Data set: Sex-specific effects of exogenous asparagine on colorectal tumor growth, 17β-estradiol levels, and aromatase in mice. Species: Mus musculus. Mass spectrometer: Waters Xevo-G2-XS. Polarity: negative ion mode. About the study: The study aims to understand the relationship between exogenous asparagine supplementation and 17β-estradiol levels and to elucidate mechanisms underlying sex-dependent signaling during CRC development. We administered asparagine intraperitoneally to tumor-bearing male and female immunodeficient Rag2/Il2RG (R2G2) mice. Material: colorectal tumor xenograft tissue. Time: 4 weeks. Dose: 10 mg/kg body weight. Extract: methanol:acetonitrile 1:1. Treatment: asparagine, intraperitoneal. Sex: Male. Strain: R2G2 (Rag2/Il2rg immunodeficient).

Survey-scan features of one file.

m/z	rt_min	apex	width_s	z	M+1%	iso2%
433.214	0.40	2.5e3	4	-	-	-
355.002	0.40	2.4e3	3	-	-	-
461.127	0.40	2.1e3	3	-	-	-
363.014	0.40	2.0e3	3	1	22	-
759.489	0.40	1.4e3	3	1	55	-
222.075	0.40	1.1e3	3	-	-	-
215.996	0.40	1.0e3	3	-	-	-
677.254	0.40	9.6e2	2	-	-	-
394.148	0.40	8.9e2	2	-	-	-
505.158	0.40	8.7e2	2	-	-	-
153.017	0.40	7.1e3	3	1	10	-
479.317	0.40	6.5e3	1	-	-	-
465.810	0.40	4.4e3	2	-	-	-
533.290	0.40	4.2e3	3	-	-	-
931.610	0.40	4.0e3	2	1	58	30
395.249	0.40	3.8e3	3	1	21	-
731.457	0.40	3.5e3	2	1	53	20
753.438	0.40	2.5e3	3	1	41	-
265.440	0.40	2.4e3	2	-	-	-
547.304	0.40	1.7e3	3	-	-	-
491.319	0.40	1.7e3	3	-	-	-
953.592	0.40	1.6e3	2	1	72	37
566.256	0.40	1.5e3	3	1	47	-
505.295	0.40	1.2e3	2	-	-	-
357.000	0.40	1.1e3	3	-	-	-
775.480	0.40	9.4e2	2	-	-	-
781.474	0.40	8.8e2	2	1	63	65
477.300	0.41	3.5e3	3	1	30	-
409.261	0.41	3.1e3	3	1	24	-
96.959	0.41	2.4e3	3	-	-	-
787.351	0.41	1.9e3	3	-	-	-
263.130	0.41	1.8e3	3	-	-	-
809.333	0.41	1.8e3	2	-	-	-
517.021	0.41	1.8e3	2	1	24	-
299.106	0.41	1.6e3	2	-	-	-
406.017	0.41	1.6e3	2	-	-	-
553.284	0.41	1.2e3	2	-	-	-
609.179	0.41	1.2e3	2	-	-	-
457.249	0.41	4.2e3	3	1	41	-
661.437	0.41	3.3e3	3	1	56	-
